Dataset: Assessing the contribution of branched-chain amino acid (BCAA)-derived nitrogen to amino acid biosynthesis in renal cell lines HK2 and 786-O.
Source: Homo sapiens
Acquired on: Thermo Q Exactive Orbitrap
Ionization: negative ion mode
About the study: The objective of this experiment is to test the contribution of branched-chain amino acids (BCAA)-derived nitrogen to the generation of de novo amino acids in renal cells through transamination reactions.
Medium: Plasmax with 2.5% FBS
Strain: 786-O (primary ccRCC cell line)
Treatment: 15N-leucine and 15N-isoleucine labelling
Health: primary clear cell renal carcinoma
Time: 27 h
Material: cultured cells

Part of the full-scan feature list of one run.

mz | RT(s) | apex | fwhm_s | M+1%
101.060 | 1066 | 2.3e6 | 8 | -
304.869 | 1066 | 1.4e6 | 14 | -
448.789 | 1066 | 1.4e6 | 12 | -
116.959 | 1067 | 1.2e7 | 22 | -
220.887 | 1067 | 6.9e6 | 14 | 3
200.941 | 1067 | 4.9e6 | 21 | 3
139.975 | 1067 | 4.6e6 | 18 | -
95.985 | 1067 | 2.8e6 | 17 | -
156.951 | 1067 | 1.4e6 | 19 | -
342.825 | 1067 | 1.1e6 | 13 | -
382.817 | 1067 | 1.0e6 | 12 | -
262.877 | 1067 | 9.0e5 | 13 | -
160.949 | 1068 | 5.5e6 | 21 | -
198.905 | 1068 | 1.1e6 | 17 | -
91.022 | 1072 | 2.9e6 | 30 | 3
90.971 | 1075 | 2.2e6 | 8 | -
87.045 | 1076 | 1.5e6 | 45 | -
93.034 | 1078 | 1.8e6 | 22 | -
105.936 | 1080 | 9.0e5 | 18 | -
94.980 | 1083 | 4.3e6 | 27 | -
115.076 | 1085 | 2.2e6 | 28 | -
91.022 | 1089 | 2.8e6 | 8 | -
94.980 | 1090 | 4.8e6 | 19 | -
166.957 | 1090 | 2.3e6 | 20 | -
156.943 | 1090 | 1.9e6 | 41 | -
115.076 | 1092 | 2.2e6 | 5 | -
100.985 | 1094 | 1.3e7 | 32 | -
91.022 | 1095 | 2.8e6 | 6 | -
87.045 | 1095 | 1.4e6 | 9 | -
93.034 | 1097 | 1.8e6 | 24 | -
115.076 | 1109 | 2.2e6 | 62 | -
156.943 | 1109 | 1.6e6 | 6 | 2
87.045 | 1109 | 1.5e6 | 15 | -
96.969 | 1111 | 1.2e6 | 220 | -
157.123 | 1111 | 1.0e6 | 107 | -
94.980 | 1114 | 4.8e6 | 21 | -
172.957 | 1116 | 1.0e6 | 32 | -
93.034 | 1117 | 1.8e6 | 30 | -
87.045 | 1117 | 1.4e6 | 6 | -
90.971 | 1118 | 3.6e6 | 5 | -
94.993 | 1120 | 1.3e6 | 8 | -
100.985 | 1122 | 6.9e6 | 46 | -
94.980 | 1123 | 5.0e6 | 17 | -
87.045 | 1123 | 1.4e6 | 16 | -
156.943 | 1131 | 1.2e6 | 16 | 2
172.957 | 1131 | 1.1e6 | 14 | -
91.022 | 1134 | 2.7e6 | 9 | -
94.980 | 1136 | 5.1e6 | 26 | -
94.993 | 1139 | 1.4e6 | 21 | -
90.971 | 1140 | 3.7e6 | 9 | -
91.022 | 1149 | 2.5e6 | 6 | -
156.943 | 1151 | 1.1e6 | 13 | -
115.076 | 1157 | 2.0e6 | 12 | -
172.957 | 1158 | 1.1e6 | 32 | -
94.980 | 1162 | 4.9e6 | 6 | -
94.993 | 1170 | 1.7e6 | 30 | -
172.957 | 1170 | 1.0e6 | 23 | -
157.123 | 1174 | 9.2e5 | 39 | -
194.905 | 1176 | 4.0e6 | 109 | -
116.928 | 1176 | 2.8e6 | 165 | -
91.022 | 1176 | 2.7e6 | 22 | -
156.943 | 1176 | 1.0e6 | 23 | -
87.045 | 1178 | 1.4e6 | 26 | -
94.980 | 1179 | 4.9e6 | 17 | -
115.076 | 1179 | 2.0e6 | 18 | -
94.993 | 1183 | 1.7e6 | 14 | -
87.045 | 1188 | 1.4e6 | 19 | -
93.034 | 1191 | 1.7e6 | 45 | -
90.971 | 1193 | 4.4e6 | 13 | -
115.076 | 1193 | 2.1e6 | 23 | -
172.957 | 1196 | 9.8e5 | 9 | -
156.943 | 1196 | 9.5e5 | 8 | -
94.993 | 1197 | 1.8e6 | 13 | -
91.022 | 1204 | 2.6e6 | 17 | -
90.971 | 1217 | 4.4e6 | 6 | -
87.045 | 1218 | 1.4e6 | 17 | -
90.971 | 1224 | 4.3e6 | 5 | -
94.993 | 1226 | 2.0e6 | 9 | -
87.045 | 1226 | 1.3e6 | 6 | -
91.022 | 1229 | 2.5e6 | 9 | -
94.980 | 1231 | 4.9e6 | 13 | -
90.971 | 1231 | 4.5e6 | 19 | -
94.993 | 1231 | 2.1e6 | 5 | -
172.957 | 1231 | 9.3e5 | 9 | -
87.045 | 1232 | 1.4e6 | 7 | -
156.943 | 1232 | 9.7e5 | 31 | -
87.045 | 1241 | 1.3e6 | 13 | -
90.971 | 1242 | 4.4e6 | 10 | -
115.076 | 1244 | 2.0e6 | 42 | -
94.980 | 1245 | 4.7e6 | 14 | 1
172.957 | 1250 | 9.1e5 | 9 | -
90.971 | 1253 | 4.4e6 | 14 | -
94.980 | 1264 | 5.0e6 | 13 | -
172.957 | 1266 | 1.1e6 | 14 | -
91.022 | 1269 | 2.7e6 | 26 | -
172.957 | 1272 | 1.2e6 | 6 | -
94.980 | 1282 | 4.7e6 | 26 | -
115.076 | 1286 | 2.2e6 | 34 | -
93.034 | 1286 | 1.8e6 | 67 | -
146.965 | 1288 | 1.2e6 | 58 | -
172.957 | 1294 | 1.5e6 | 22 | -
94.993 | 1298 | 9.9e5 | 38 | -
94.980 | 1299 | 4.4e6 | 8 | -
93.034 | 1299 | 1.8e6 | 13 | -
90.971 | 1302 | 1.8e6 | 10 | -
93.034 | 1310 | 1.8e6 | 9 | -
87.045 | 1310 | 1.4e6 | 75 | -
94.980 | 1317 | 3.8e6 | 8 | 1
93.034 | 1320 | 1.9e6 | 10 | -
143.107 | 1320 | 1.2e6 | 285 | -
172.957 | 1321 | 1.8e6 | 27 | -
157.123 | 1321 | 9.2e5 | 27 | -
91.022 | 1324 | 2.7e6 | 10 | -
172.957 | 1339 | 2.0e6 | 18 | -
94.980 | 1342 | 4.2e6 | 8 | -
87.045 | 1351 | 1.5e6 | 50 | -
157.123 | 1351 | 9.1e5 | 36 | -
101.061 | 1353 | 2.5e6 | 298 | -
172.957 | 1355 | 2.1e6 | 18 | -
91.022 | 1360 | 2.4e6 | 9 | -
94.980 | 1361 | 4.3e6 | 14 | -
157.123 | 1364 | 9.4e5 | 14 | -
93.034 | 1365 | 1.8e6 | 14 | -
115.076 | 1366 | 2.2e6 | 75 | -
90.971 | 1366 | 1.3e6 | 14 | -
172.957 | 1368 | 2.3e6 | 14 | -
91.022 | 1371 | 2.6e6 | 50 | -
172.957 | 1377 | 2.0e6 | 5 | -
94.980 | 1378 | 4.0e6 | 9 | -
94.980 | 1386 | 3.9e6 | 8 | -
115.076 | 1388 | 2.2e6 | 17 | -
93.034 | 1390 | 1.9e6 | 19 | -
94.980 | 1394 | 4.1e6 | 50 | -
172.957 | 1395 | 2.3e6 | 28 | -
93.034 | 1397 | 1.9e6 | 8 | -
87.045 | 1399 | 1.5e6 | 43 | -
91.022 | 1400 | 2.5e6 | 12 | -
157.123 | 1404 | 9.2e5 | 28 | -
91.022 | 1417 | 2.4e6 | 8 | -
172.957 | 1418 | 2.4e6 | 14 | -
93.034 | 1418 | 1.9e6 | 12 | -
157.123 | 1421 | 9.1e5 | 14 | -
87.045 | 1425 | 1.6e6 | 10 | -
91.022 | 1426 | 2.5e6 | 13 | -
115.076 | 1426 | 2.2e6 | 59 | -
94.980 | 1445 | 4.0e6 | 4 | -
91.022 | 1445 | 2.5e6 | 8 | -
91.022 | 1453 | 2.6e6 | 32 | -
93.034 | 1453 | 1.9e6 | 30 | -
94.980 | 1456 | 4.1e6 | 26 | -
157.123 | 1458 | 9.5e5 | 36 | -
87.045 | 1460 | 1.5e6 | 38 | -
172.957 | 1461 | 2.6e6 | 36 | -
93.034 | 1467 | 1.9e6 | 4 | -
94.980 | 1469 | 3.8e6 | 9 | -
115.076 | 1469 | 2.2e6 | 28 | -
87.045 | 1478 | 1.5e6 | 19 | -
91.022 | 1479 | 2.4e6 | 9 | -
